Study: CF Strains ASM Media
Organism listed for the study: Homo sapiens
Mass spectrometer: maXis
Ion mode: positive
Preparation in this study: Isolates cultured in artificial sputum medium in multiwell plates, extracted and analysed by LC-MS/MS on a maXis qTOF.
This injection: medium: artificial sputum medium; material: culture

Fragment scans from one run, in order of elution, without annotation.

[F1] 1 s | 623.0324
354.961 | 202; 373.972 | 195; 413.975 | 195; 455.984 | 319; 475.995 | 324; 477.990 | 450; 540.006 | 815; 541.011 | 229; 558.009 | 506; 623.033 | 1000

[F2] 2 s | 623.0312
291.934 | 245; 371.973 | 231; 455.991 | 204; 475.994 | 226; 477.983 | 330; 540.008 | 901; 540.927 | 236; 558.011 | 386; 559.021 | 226; 623.027 | 1000

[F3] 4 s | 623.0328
331.950 | 238; 353.958 | 274; 413.983 | 255; 415.973 | 203; 475.988 | 304; 477.992 | 895; 540.002 | 748; 541.011 | 222; 558.013 | 423; 623.035 | 1000

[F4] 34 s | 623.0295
289.939 | 180; 331.956 | 217; 351.958 | 191; 393.973 | 248; 413.980 | 207; 455.991 | 204; 477.993 | 264; 540.005 | 1000; 558.010 | 361; 623.027 | 723

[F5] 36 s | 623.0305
204.973 | 309; 311.947 | 326; 331.953 | 487; 455.987 | 568; 476.991 | 253; 477.990 | 613; 540.010 | 1000; 541.010 | 398; 558.020 | 381; 623.029 | 927

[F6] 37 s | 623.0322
331.959 | 235; 393.968 | 367; 455.986 | 209; 475.997 | 288; 477.992 | 677; 538.008 | 222; 540.006 | 725; 541.021 | 224; 558.012 | 490; 623.033 | 1000

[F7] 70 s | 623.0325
331.951 | 213; 351.954 | 168; 393.966 | 303; 455.991 | 198; 475.994 | 277; 477.993 | 313; 479.995 | 188; 540.003 | 1000; 558.015 | 279; 623.029 | 975

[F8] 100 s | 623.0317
331.943 | 167; 413.978 | 227; 415.969 | 302; 475.996 | 193; 477.986 | 213; 540.006 | 1000; 558.014 | 265; 559.019 | 157; 559.088 | 173; 623.031 | 505

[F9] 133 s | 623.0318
331.955 | 534; 333.952 | 349; 393.976 | 550; 413.979 | 337; 415.977 | 526; 477.990 | 386; 496.000 | 382; 540.006 | 904; 558.011 | 615; 623.030 | 1000

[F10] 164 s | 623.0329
331.951 | 532; 415.981 | 327; 475.987 | 294; 477.989 | 532; 501.594 | 312; 540.009 | 1000; 541.003 | 256; 558.012 | 643; 558.102 | 364; 623.038 | 866

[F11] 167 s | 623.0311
212.090 | 211; 393.967 | 506; 413.983 | 307; 415.960 | 268; 475.996 | 369; 477.983 | 354; 530.098 | 188; 540.010 | 637; 620.766 | 211; 623.029 | 1000

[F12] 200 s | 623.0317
129.114 | 270; 393.970 | 375; 395.951 | 264; 405.825 | 205; 413.988 | 228; 472.037 | 215; 475.994 | 241; 540.005 | 564; 541.029 | 234; 623.033 | 1000

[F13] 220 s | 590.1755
103.039 | 83; 129.100 | 101; 182.023 | 82; 213.063 | 340; 240.086 | 86; 241.068 | 135; 294.122 | 332; 295.127 | 138; 372.098 | 1000; 373.103 | 170

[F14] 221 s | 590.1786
154.082 | 101; 159.065 | 296; 213.060 | 182; 214.070 | 157; 241.068 | 109; 294.120 | 231; 302.799 | 123; 372.098 | 1000; 373.105 | 414; 374.092 | 105

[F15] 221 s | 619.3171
103.037 | 665; 120.081 | 946; 127.086 | 577; 133.083 | 866; 227.096 | 483; 241.065 | 497; 289.001 | 490; 476.008 | 624; 540.006 | 1000; 558.020 | 893

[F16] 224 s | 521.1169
134.087 | 145; 136.078 | 140; 159.064 | 1000; 160.064 | 184; 213.107 | 116; 217.104 | 128; 257.038 | 132; 263.141 | 118; 349.187 | 209; 485.183 | 120

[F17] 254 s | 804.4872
73.011 | 155; 87.042 | 240; 98.891 | 155; 113.060 | 168; 133.085 | 1000; 334.196 | 162; 437.228 | 157; 520.332 | 187; 772.263 | 157; 794.602 | 181

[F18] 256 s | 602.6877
89.060 | 250; 91.049 | 237; 133.086 | 1000; 239.146 | 266; 327.203 | 291; 371.228 | 280; 415.247 | 246; 481.260 | 237; 525.284 | 250; 569.314 | 230

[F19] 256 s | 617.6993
89.059 | 1000; 113.062 | 375; 133.087 | 876; 221.141 | 455; 283.172 | 651; 327.210 | 579; 349.182 | 370; 353.214 | 340; 393.209 | 434; 547.320 | 357

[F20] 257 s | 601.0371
89.059 | 314; 133.086 | 1000; 134.087 | 235; 166.091 | 200; 177.112 | 536; 178.113 | 193; 221.137 | 319; 349.195 | 220; 437.233 | 321; 570.401 | 212

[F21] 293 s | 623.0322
242.191 | 266; 272.796 | 312; 349.967 | 275; 391.978 | 303; 455.986 | 468; 475.993 | 569; 477.001 | 312; 477.985 | 440; 540.008 | 417; 623.031 | 1000

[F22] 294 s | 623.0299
289.945 | 355; 291.937 | 270; 351.961 | 311; 392.887 | 298; 393.971 | 448; 455.987 | 339; 477.988 | 371; 479.268 | 274; 540.009 | 1000; 623.032 | 988

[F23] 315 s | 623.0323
116.916 | 299; 270.990 | 271; 352.930 | 283; 393.972 | 492; 415.975 | 664; 477.987 | 557; 540.001 | 823; 558.019 | 430; 560.018 | 266; 623.033 | 1000

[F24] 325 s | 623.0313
178.123 | 202; 299.127 | 202; 309.946 | 219; 331.947 | 202; 455.987 | 210; 477.990 | 504; 540.000 | 1000; 541.013 | 271; 605.112 | 207; 623.030 | 461

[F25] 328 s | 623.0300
105.004 | 250; 246.994 | 306; 280.983 | 257; 331.947 | 269; 339.178 | 257; 393.972 | 399; 455.990 | 313; 540.005 | 1000; 558.012 | 381; 623.030 | 515

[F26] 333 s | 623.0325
373.965 | 445; 413.983 | 537; 415.971 | 687; 455.991 | 387; 475.993 | 404; 477.997 | 434; 478.090 | 416; 540.007 | 832; 558.016 | 451; 623.037 | 1000

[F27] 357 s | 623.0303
125.991 | 249; 270.029 | 267; 274.935 | 256; 287.943 | 256; 393.977 | 316; 455.995 | 390; 475.991 | 274; 540.015 | 1000; 558.024 | 323; 623.029 | 652

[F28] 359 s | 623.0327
125.993 | 245; 177.140 | 217; 393.962 | 245; 415.975 | 347; 455.992 | 277; 477.981 | 258; 478.055 | 296; 540.009 | 1000; 558.017 | 398; 623.027 | 593

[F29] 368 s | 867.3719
270.977 | 46; 418.712 | 75; 434.792 | 52; 437.192 | 86; 438.194 | 61; 453.168 | 1000; 454.172 | 263; 455.170 | 204; 455.251 | 52; 456.179 | 53

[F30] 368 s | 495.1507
161.094 | 140; 222.996 | 140; 244.862 | 157; 246.951 | 115; 259.076 | 159; 418.248 | 121; 437.194 | 1000; 438.197 | 151; 439.197 | 264; 440.207 | 192

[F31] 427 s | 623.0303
105.984 | 324; 271.141 | 314; 287.953 | 304; 393.973 | 329; 395.966 | 392; 448.827 | 324; 477.987 | 525; 540.008 | 1000; 615.132 | 294; 623.030 | 745

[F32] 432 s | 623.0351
156.078 | 393; 186.977 | 339; 289.947 | 639; 331.960 | 344; 352.938 | 453; 455.994 | 350; 477.988 | 519; 540.006 | 863; 558.015 | 421; 623.033 | 1000

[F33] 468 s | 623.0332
198.159 | 332; 373.176 | 327; 436.336 | 299; 476.002 | 379; 478.081 | 322; 503.261 | 332; 540.003 | 939; 558.016 | 313; 620.436 | 332; 623.026 | 1000

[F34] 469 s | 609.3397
176.081 | 139; 242.281 | 116; 311.256 | 106; 320.391 | 118; 384.735 | 116; 414.845 | 156; 416.235 | 106; 456.940 | 112; 565.258 | 114; 609.339 | 1000

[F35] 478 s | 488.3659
123.118 | 504; 149.090 | 416; 173.053 | 655; 189.128 | 664; 294.889 | 443; 299.257 | 451; 305.171 | 469; 325.127 | 390; 486.840 | 460; 488.369 | 1000

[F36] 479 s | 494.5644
117.896 | 130; 136.931 | 125; 139.067 | 157; 253.016 | 102; 256.303 | 137; 284.295 | 90; 292.202 | 86; 308.115 | 109; 346.758 | 109; 494.568 | 1000

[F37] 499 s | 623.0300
213.021 | 422; 352.960 | 461; 393.975 | 578; 396.181 | 435; 477.997 | 1000; 478.090 | 506; 536.571 | 403; 540.995 | 643; 621.419 | 389; 623.037 | 870

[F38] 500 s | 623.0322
84.044 | 195; 247.964 | 195; 276.707 | 189; 287.248 | 227; 288.956 | 210; 354.938 | 320; 519.257 | 207; 540.004 | 1000; 540.072 | 183; 623.032 | 566

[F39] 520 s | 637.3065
337.023 | 251; 389.236 | 143; 393.087 | 310; 394.096 | 177; 469.127 | 125; 525.181 | 408; 526.190 | 251; 581.242 | 1000; 582.247 | 278; 637.303 | 259

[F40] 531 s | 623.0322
222.077 | 393; 253.114 | 360; 428.141 | 315; 457.978 | 326; 475.997 | 399; 477.987 | 388; 540.021 | 747; 540.085 | 348; 541.002 | 365; 623.029 | 1000

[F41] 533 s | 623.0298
290.922 | 340; 382.764 | 320; 393.972 | 594; 417.716 | 325; 441.274 | 345; 475.994 | 497; 527.881 | 350; 540.012 | 650; 599.846 | 421; 623.030 | 1000

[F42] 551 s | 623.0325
99.995 | 351; 125.098 | 340; 184.081 | 351; 239.243 | 367; 305.997 | 346; 381.298 | 447; 478.000 | 484; 479.216 | 340; 540.013 | 426; 623.034 | 1000

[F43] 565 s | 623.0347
313.047 | 728; 315.189 | 837; 406.675 | 696; 415.972 | 761; 475.987 | 870; 540.008 | 1000; 558.006 | 924; 567.169 | 707; 619.360 | 728; 621.428 | 793

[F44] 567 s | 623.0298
267.939 | 481; 369.293 | 436; 455.985 | 556; 477.993 | 1000; 494.009 | 451; 540.012 | 842; 558.016 | 444; 558.073 | 572; 562.369 | 444; 623.033 | 760

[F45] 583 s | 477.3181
108.092 | 769; 135.072 | 574; 142.079 | 861; 149.131 | 1000; 171.068 | 546; 240.268 | 583; 253.067 | 611; 275.994 | 602; 319.215 | 546; 477.314 | 546

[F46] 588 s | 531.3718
207.094 | 115; 249.064 | 166; 305.128 | 232; 361.192 | 1000; 361.367 | 125; 362.196 | 270; 417.252 | 438; 418.260 | 149; 473.313 | 126; 495.306 | 121

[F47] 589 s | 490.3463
107.966 | 205; 183.049 | 208; 186.100 | 244; 249.071 | 442; 270.278 | 224; 305.129 | 510; 361.192 | 1000; 362.198 | 331; 375.334 | 208; 417.260 | 412

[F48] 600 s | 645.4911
99.079 | 125; 169.194 | 125; 251.101 | 123; 311.323 | 153; 312.780 | 120; 354.321 | 140; 423.383 | 133; 455.310 | 127; 594.275 | 127; 645.491 | 1000

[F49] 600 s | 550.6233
110.108 | 160; 184.893 | 122; 202.127 | 120; 268.294 | 138; 301.210 | 209; 435.240 | 132; 446.749 | 128; 529.444 | 126; 547.432 | 124; 550.622 | 1000

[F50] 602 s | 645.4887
80.946 | 162; 89.061 | 144; 138.908 | 144; 141.159 | 134; 181.945 | 144; 284.828 | 132; 312.320 | 144; 340.780 | 137; 357.193 | 132; 645.490 | 1000

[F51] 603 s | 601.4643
97.063 | 144; 124.088 | 149; 141.107 | 164; 177.137 | 168; 207.100 | 162; 267.107 | 142; 321.021 | 147; 346.792 | 151; 413.243 | 144; 601.465 | 1000

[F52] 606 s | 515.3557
280.869 | 106; 317.831 | 128; 318.980 | 120; 342.308 | 106; 365.145 | 106; 413.247 | 97; 470.354 | 139; 471.238 | 116; 513.412 | 1000; 515.351 | 460

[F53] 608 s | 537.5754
135.005 | 147; 166.098 | 207; 171.120 | 147; 282.282 | 1000; 283.283 | 425; 284.295 | 147; 299.310 | 221; 355.362 | 152; 492.548 | 157; 537.575 | 786

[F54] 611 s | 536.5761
184.161 | 139; 199.917 | 141; 248.233 | 136; 282.280 | 958; 299.307 | 256; 382.803 | 143; 453.789 | 136; 494.535 | 148; 533.368 | 246; 536.577 | 1000

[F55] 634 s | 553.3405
117.099 | 213; 226.254 | 153; 282.316 | 385; 408.461 | 142; 494.565 | 202; 497.278 | 1000; 497.343 | 162; 498.288 | 362; 550.627 | 329; 551.624 | 493

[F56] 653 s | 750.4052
87.042 | 160; 341.184 | 150; 562.524 | 148; 591.361 | 146; 709.376 | 1000; 710.377 | 406; 711.380 | 308; 712.375 | 293; 747.481 | 176; 748.493 | 190

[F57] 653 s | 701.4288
80.949 | 84; 87.042 | 131; 115.098 | 88; 184.077 | 93; 261.169 | 127; 311.256 | 97; 643.337 | 98; 698.949 | 158; 699.452 | 124; 701.429 | 1000

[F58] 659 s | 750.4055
157.125 | 110; 222.115 | 66; 653.308 | 69; 689.003 | 68; 709.381 | 1000; 710.382 | 572; 710.479 | 66; 711.380 | 544; 712.376 | 145; 747.491 | 92

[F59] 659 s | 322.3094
97.049 | 166; 110.061 | 159; 119.080 | 85; 126.100 | 109; 138.092 | 85; 153.111 | 62; 164.921 | 75; 264.230 | 68; 275.149 | 69; 322.310 | 1000

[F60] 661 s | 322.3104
98.053 | 101; 110.065 | 118; 111.061 | 114; 136.081 | 111; 166.072 | 137; 180.028 | 92; 195.210 | 90; 236.199 | 84; 279.143 | 88; 322.310 | 1000

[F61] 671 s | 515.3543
80.951 | 162; 150.099 | 141; 165.085 | 157; 174.993 | 146; 215.080 | 192; 224.858 | 141; 256.263 | 208; 257.322 | 162; 513.502 | 152; 515.354 | 1000

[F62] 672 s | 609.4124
175.132 | 1000; 226.947 | 602; 229.153 | 710; 233.172 | 602; 246.888 | 753; 254.831 | 613; 300.307 | 602; 468.158 | 688; 563.407 | 732; 607.650 | 860

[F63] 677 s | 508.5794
133.090 | 98; 240.273 | 128; 256.263 | 378; 270.320 | 101; 271.318 | 147; 485.039 | 97; 492.543 | 128; 506.350 | 97; 506.564 | 116; 508.581 | 1000

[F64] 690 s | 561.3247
176.060 | 272; 282.272 | 288; 288.257 | 177; 310.310 | 198; 469.471 | 179; 513.344 | 179; 515.336 | 229; 559.380 | 1000; 559.520 | 438; 561.326 | 847

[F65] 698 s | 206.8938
106.060 | 73; 120.080 | 85; 124.088 | 251; 145.964 | 78; 148.128 | 86; 149.073 | 119; 150.066 | 1000; 166.095 | 78; 192.950 | 138; 205.083 | 97

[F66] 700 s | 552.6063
87.043 | 141; 125.060 | 145; 140.912 | 130; 226.253 | 132; 254.287 | 267; 268.288 | 159; 282.315 | 176; 321.400 | 130; 464.519 | 203; 550.630 | 1000

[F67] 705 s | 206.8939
84.042 | 165; 107.065 | 169; 124.088 | 291; 135.104 | 148; 146.098 | 143; 148.084 | 282; 149.070 | 160; 150.066 | 1000; 151.094 | 143; 164.138 | 129

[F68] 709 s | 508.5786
87.044 | 80; 145.021 | 78; 206.892 | 118; 218.925 | 89; 274.879 | 84; 283.173 | 71; 428.783 | 84; 469.374 | 146; 492.553 | 71; 508.580 | 1000

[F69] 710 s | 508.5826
138.123 | 91; 174.012 | 86; 226.262 | 95; 240.267 | 104; 248.171 | 107; 256.260 | 116; 256.297 | 74; 274.277 | 78; 284.296 | 82; 508.582 | 1000

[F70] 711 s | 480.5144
148.935 | 990; 212.760 | 561; 216.915 | 643; 226.271 | 551; 226.957 | 979; 242.282 | 1000; 284.148 | 592; 353.268 | 541; 402.016 | 643; 452.491 | 602

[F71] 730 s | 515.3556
98.917 | 188; 218.915 | 179; 256.263 | 224; 283.267 | 432; 284.272 | 197; 318.789 | 238; 354.805 | 185; 369.707 | 191; 385.145 | 179; 515.358 | 1000

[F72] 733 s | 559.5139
161.018 | 259; 184.901 | 204; 193.013 | 211; 257.172 | 231; 288.945 | 211; 418.927 | 214; 473.052 | 211; 481.965 | 204; 515.321 | 544; 559.516 | 1000

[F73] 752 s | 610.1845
149.044 | 305; 221.086 | 633; 239.095 | 445; 281.049 | 290; 285.006 | 811; 299.064 | 383; 355.073 | 1000; 356.072 | 295; 400.985 | 274; 418.993 | 334

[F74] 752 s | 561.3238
98.917 | 144; 137.005 | 149; 158.963 | 274; 163.005 | 175; 317.045 | 149; 515.319 | 264; 516.326 | 271; 559.379 | 823; 559.516 | 538; 561.327 | 1000

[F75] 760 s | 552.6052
198.918 | 153; 211.174 | 140; 254.281 | 136; 282.316 | 314; 284.292 | 149; 296.996 | 146; 326.875 | 140; 328.923 | 142; 510.543 | 138; 550.629 | 1000

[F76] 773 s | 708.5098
439.196 | 179; 495.265 | 680; 496.257 | 188; 551.330 | 804; 553.334 | 178; 607.390 | 1000; 608.388 | 287; 663.455 | 769; 664.454 | 437; 665.458 | 206

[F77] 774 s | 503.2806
124.088 | 141; 135.000 | 231; 200.953 | 126; 206.890 | 212; 213.020 | 116; 249.116 | 118; 255.113 | 124; 457.271 | 181; 501.338 | 134; 503.278 | 1000

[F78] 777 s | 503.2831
106.946 | 116; 107.964 | 133; 217.085 | 141; 243.900 | 131; 280.944 | 176; 457.280 | 322; 500.515 | 116; 501.372 | 228; 501.513 | 203; 503.285 | 1000

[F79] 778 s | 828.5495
87.043 | 102; 124.086 | 184; 165.113 | 115; 166.057 | 138; 166.098 | 1000; 167.105 | 163; 468.148 | 99; 685.442 | 178; 687.423 | 99; 824.560 | 166

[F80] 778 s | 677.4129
439.206 | 156; 495.268 | 796; 496.272 | 152; 551.330 | 1000; 552.333 | 344; 607.393 | 920; 608.397 | 207; 663.456 | 720; 664.462 | 206; 677.410 | 173

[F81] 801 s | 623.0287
188.009 | 313; 254.933 | 309; 287.939 | 295; 411.983 | 323; 433.978 | 364; 477.989 | 355; 533.247 | 313; 540.010 | 1000; 558.002 | 438; 623.029 | 775

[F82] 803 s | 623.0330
226.905 | 218; 248.869 | 235; 469.755 | 265; 477.989 | 320; 538.009 | 214; 540.008 | 548; 544.636 | 231; 558.017 | 646; 559.020 | 242; 623.037 | 1000

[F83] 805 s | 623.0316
86.038 | 320; 393.994 | 312; 415.971 | 837; 451.509 | 333; 455.996 | 414; 475.997 | 444; 477.990 | 329; 540.009 | 1000; 558.019 | 589; 623.028 | 837

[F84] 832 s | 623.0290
123.995 | 260; 393.968 | 746; 413.970 | 248; 415.973 | 404; 455.984 | 278; 475.993 | 477; 477.987 | 281; 540.004 | 1000; 558.019 | 367; 623.031 | 854
